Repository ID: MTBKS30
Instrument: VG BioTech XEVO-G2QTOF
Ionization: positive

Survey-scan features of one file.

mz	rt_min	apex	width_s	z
163.037	2.76	2.1e2	1	-
297.086	2.76	1.0e2	1	-
325.073	2.77	6.3e1	2	-
447.111	2.77	4.2e1	2	-
500.126	2.77	2.4e1	2	-
188.071	2.81	3.3e2	2	-
118.063	2.81	1.1e2	2	-
144.080	2.81	6.2e1	2	-
145.028	2.89	7.4e2	2	-
177.055	2.89	1.3e3	2	-
117.034	2.89	3.4e2	2	-
178.055	2.90	2.1e2	2	-
89.037	2.90	8.0e1	3	-
89.041	2.91	5.2e1	2	-
303.050	2.94	1.1e3	2	1
465.101	2.94	5.6e2	2	-
135.044	3.08	1.7e3	4	-
163.039	3.09	5.2e3	4	1
117.033	3.09	1.3e3	4	-
90.042	3.09	2.1e2	3	-
145.028	3.10	2.5e3	6	1
89.039	3.10	1.1e3	4	-
107.048	3.10	2.5e2	4	-
77.041	3.10	9.3e1	4	-
79.056	3.12	3.5e1	6	-
147.043	3.18	8.6e1	2	-
79.054	3.37	4.1e1	4	-
163.039	3.39	1.9e3	3	-
145.029	3.39	6.9e2	3	-
89.038	3.39	4.1e2	4	-
135.044	3.39	3.7e2	3	-
117.033	3.39	3.7e2	4	-
146.028	3.39	3.8e1	3	-
107.051	3.40	7.6e1	3	-
96.081	3.45	9.9e1	1	-
140.106	3.46	6.8e2	2	-
94.063	3.46	5.9e1	1	-
240.160	3.46	1.0e3	2	-
112.076	3.46	2.5e2	2	-
141.109	3.48	6.6e1	2	-
235.181	3.53	1.5e3	4	-
86.096	3.53	8.7e2	4	1
236.181	3.56	2.6e2	3	-
86.094	3.60	7.7e1	2	-
804.213	3.65	5.7e1	4	-
933.197	3.65	6.8e1	1	-
932.266	3.66	3.3e2	2	-
852.269	3.67	5.3e1	2	-
934.252	3.67	1.8e2	4	-
932.239	3.70	8.6e2	4	1
818.272	3.73	1.7e2	2	1
818.248	3.73	1.0e2	2	-
841.197	3.73	2.5e1	2	-
916.243	3.74	1.2e3	2	1
689.232	3.74	1.4e2	2	-
841.222	3.74	5.8e1	1	-
919.267	3.75	5.9e1	1	-
788.205	3.75	1.1e2	1	-
743.238	3.75	5.7e1	2	-
125.112	3.78	5.5e1	2	-
224.165	3.80	2.4e3	4	1
124.112	3.80	8.7e2	4	1
225.165	3.80	2.0e2	5	-
91.054	3.80	6.7e1	3	-
93.069	3.80	2.9e2	2	-
225.150	3.88	3.9e1	5	-
465.106	3.91	2.5e2	3	-
303.051	3.91	2.0e3	3	-
304.050	3.91	2.7e2	2	-
612.174	3.91	1.0e2	2	-
129.055	3.92	4.5e1	3	-
611.167	3.93	2.9e2	1	-
85.031	3.94	3.6e1	2	-
145.027	4.00	1.5e2	2	-
344.143	4.01	1.1e2	2	-
121.027	4.06	6.3e1	2	-
303.051	4.09	3.5e3	2	1
153.017	4.09	3.1e2	5	-
137.022	4.09	1.1e2	5	-
287.056	4.13	1.1e4	4	1
449.109	4.13	2.9e3	4	-
135.046	4.14	4.2e1	4	-
289.054	4.20	2.7e1	1	-
609.165	4.28	4.3e2	3	1
610.154	4.31	1.2e2	3	-
529.208	4.31	1.2e2	2	-
191.143	4.37	8.3e1	5	-
271.060	4.49	1.2e3	5	1
433.112	4.51	3.0e2	3	-
273.065	4.51	6.3e1	2	-
463.125	4.57	3.1e2	1	-
286.052	4.58	7.9e1	2	-
286.041	4.59	1.4e2	1	-
302.064	4.60	4.1e1	2	-
463.114	4.61	9.0e1	2	-
634.212	4.67	9.5e1	2	-
122.028	4.67	5.9e1	1	-
632.220	4.68	6.6e2	4	-
819.281	4.74	1.3e2	1	-
818.278	4.75	6.3e2	2	-
